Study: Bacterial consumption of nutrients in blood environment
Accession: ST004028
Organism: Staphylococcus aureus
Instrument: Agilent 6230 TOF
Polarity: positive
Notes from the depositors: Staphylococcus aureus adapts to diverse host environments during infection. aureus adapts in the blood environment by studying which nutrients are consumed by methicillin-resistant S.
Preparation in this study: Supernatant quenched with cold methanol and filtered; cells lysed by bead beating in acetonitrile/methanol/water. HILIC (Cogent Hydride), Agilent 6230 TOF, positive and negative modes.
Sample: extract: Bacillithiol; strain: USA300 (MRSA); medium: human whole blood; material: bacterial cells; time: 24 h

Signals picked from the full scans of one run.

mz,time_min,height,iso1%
700.494,1.82,8.8e3,-
421.343,1.84,2.4e4,34
516.239,1.84,1.6e4,42
515.407,1.84,1.2e4,51
214.111,1.84,1.1e4,-
378.320,1.84,1.1e4,-
408.175,1.86,3.5e4,-
276.133,1.86,3.4e4,-
778.572,1.86,3.1e4,-
421.350,1.86,2.7e4,30
614.138,1.86,1.5e4,-
398.374,1.86,1.2e4,-
131.078,1.86,1.2e4,-
244.092,1.86,8.6e3,-
86.048,1.87,2.0e4,-
502.286,1.87,1.5e4,-
74.050,1.87,1.2e4,-
283.271,1.87,1.1e4,-
457.341,1.87,8.5e3,-
79.039,1.87,8.2e3,-
484.254,1.89,4.6e4,-
173.043,1.89,2.3e4,-
57.015,1.89,2.3e4,-
489.207,1.89,2.0e4,-
86.054,1.89,1.8e4,-
266.065,1.89,1.6e4,-
448.250,1.89,1.5e4,33
524.367,1.89,1.2e4,-
283.277,1.89,1.2e4,-
295.208,1.89,8.4e3,-
456.333,1.89,8.1e3,-
279.157,1.89,8.1e3,-
84.069,1.91,4.9e4,-
354.114,1.91,3.8e4,-
173.035,1.91,2.7e4,-
75.034,1.91,2.4e4,-
139.066,1.91,2.2e4,-
104.058,1.91,2.1e4,-
129.089,1.91,1.8e4,-
80.962,1.91,1.8e4,-
106.072,1.91,1.7e4,-
369.343,1.91,1.5e4,-
358.972,1.91,1.5e4,-
416.853,1.91,1.5e4,-
779.575,1.91,1.4e4,-
472.102,1.91,1.3e4,-
199.165,1.91,9.4e3,-
727.542,1.91,7.8e3,-
455.212,1.92,5.5e4,27
430.243,1.92,1.0e4,-
465.369,1.92,1.0e4,-
80.967,1.94,1.5e4,-
356.137,1.94,1.4e4,-
408.169,1.96,4.2e4,-
352.105,1.96,3.2e4,-
537.164,1.96,2.9e4,-
407.325,1.96,9.8e3,-
271.083,1.97,5.5e4,-
141.089,1.97,5.3e4,-
614.135,1.97,1.7e4,-
185.081,1.97,1.5e4,-
291.059,1.97,1.2e4,-
146.967,1.97,1.1e4,-
293.098,1.97,1.1e4,-
672.195,1.99,9.8e3,-
435.363,1.99,7.9e3,-
63.034,2.01,4.0e4,-
314.075,2.01,3.0e4,-
744.552,2.01,2.9e4,47
539.203,2.01,1.6e4,-
616.128,2.01,1.3e4,35
398.367,2.01,1.1e4,-
435.354,2.01,8.8e3,-
176.129,2.01,7.9e3,-
179.082,2.02,4.5e4,-
484.248,2.02,3.9e4,-
294.199,2.02,3.8e4,-
328.277,2.02,1.6e4,-
322.173,2.02,1.4e4,-
394.237,2.02,8.8e3,-
561.222,2.02,8.2e3,-
174.053,2.04,1.7e4,-
616.136,2.04,1.1e4,-
719.541,2.06,2.7e4,-
349.136,2.06,2.7e4,31
397.210,2.06,1.6e4,-
526.313,2.06,1.1e4,-
435.196,2.06,8.9e3,-
391.289,2.07,2.4e4,35
485.254,2.07,1.3e4,-
438.375,2.07,1.2e4,-
155.073,2.07,1.1e4,-
520.423,2.07,9.0e3,-
559.154,2.12,8.6e3,-
537.172,2.14,4.1e4,28
427.115,2.14,1.8e4,-
443.088,2.14,8.2e3,-
266.200,2.16,3.1e4,-
210.137,2.16,2.7e4,-
474.376,2.17,1.0e4,-
56.049,2.17,9.2e3,-
188.129,2.19,1.0e4,-
448.250,2.21,1.7e4,-
458.381,2.21,1.5e4,-
352.118,2.21,1.4e4,-
282.152,2.21,8.5e3,-
394.249,2.21,8.1e3,-
217.089,2.22,4.6e4,-
145.025,2.22,4.5e4,-
200.066,2.22,4.2e4,-
187.042,2.22,2.4e4,-
135.096,2.22,1.6e4,-
395.084,2.22,1.3e4,-
356.119,2.22,1.2e4,-
279.162,2.22,1.2e4,-
558.377,2.22,1.2e4,48
174.129,2.22,1.1e4,-
414.045,2.22,8.1e3,-
153.103,2.24,5.2e4,-
235.026,2.24,4.3e4,-
181.042,2.24,3.3e4,-
173.055,2.24,3.1e4,-
186.064,2.24,3.0e4,-
144.982,2.24,2.9e4,-
203.070,2.24,2.9e4,-
107.096,2.24,2.8e4,-
496.306,2.24,2.2e4,-
754.568,2.24,2.1e4,-
80.973,2.24,2.1e4,-
539.212,2.24,1.7e4,-
702.540,2.24,1.6e4,50
391.295,2.24,1.4e4,-
177.138,2.24,1.3e4,-
243.030,2.24,1.3e4,-
301.074,2.24,1.1e4,-
220.029,2.24,9.6e3,-
258.109,2.24,9.4e3,-
458.075,2.24,9.4e3,-
154.030,2.24,9.1e3,-
497.295,2.24,8.5e3,-
469.116,2.24,8.2e3,-
588.475,2.26,2.2e4,-
185.095,2.26,1.7e4,-
279.215,2.26,1.0e4,-
145.097,2.26,8.5e3,-
212.109,2.27,2.4e4,-
599.405,2.27,2.0e4,-
397.218,2.27,1.6e4,-
356.067,2.27,1.2e4,-
295.070,2.31,5.2e4,15
474.380,2.31,1.8e4,-
533.254,2.31,1.1e4,-
520.389,2.32,2.2e4,34
522.370,2.32,1.4e4,-
237.122,2.32,1.3e4,-
219.104,2.32,1.3e4,-
372.257,2.32,1.0e4,-
434.257,2.32,1.0e4,-
595.349,2.32,9.8e3,-
225.107,2.32,9.8e3,-
296.134,2.32,9.4e3,-
651.450,2.32,7.9e3,-
209.107,2.32,7.8e3,-
448.346,2.34,2.5e4,29
428.376,2.34,2.5e4,-
211.136,2.34,2.2e4,-
256.177,2.34,1.7e4,-
182.110,2.34,1.0e4,-
513.378,2.34,9.6e3,-
452.385,2.34,8.2e3,-
434.319,2.34,8.0e3,-
320.095,2.36,3.9e4,-
311.045,2.36,2.6e4,-
450.411,2.36,1.1e4,-
397.080,2.37,4.2e4,17
482.278,2.37,3.4e4,32
261.135,2.37,3.3e4,-
393.158,2.37,2.6e4,26
419.055,2.37,1.3e4,-
425.355,2.37,8.7e3,-
528.408,2.37,8.0e3,-
175.004,2.39,4.8e4,-
381.088,2.41,2.8e4,-
309.069,2.41,7.9e3,-
257.117,2.42,5.2e4,18
401.338,2.42,8.5e3,-
780.590,2.44,3.6e4,46
83.060,2.44,3.1e4,-
173.058,2.44,3.0e4,-
181.043,2.44,2.9e4,-
262.064,2.44,2.6e4,-
187.045,2.44,1.8e4,-
356.124,2.44,1.1e4,-
319.241,2.44,1.0e4,-
458.375,2.44,9.9e3,-
237.153,2.44,9.2e3,-
470.110,2.44,8.4e3,-
297.063,2.46,5.4e4,-
468.112,2.46,2.9e4,-
169.098,2.46,2.4e4,-
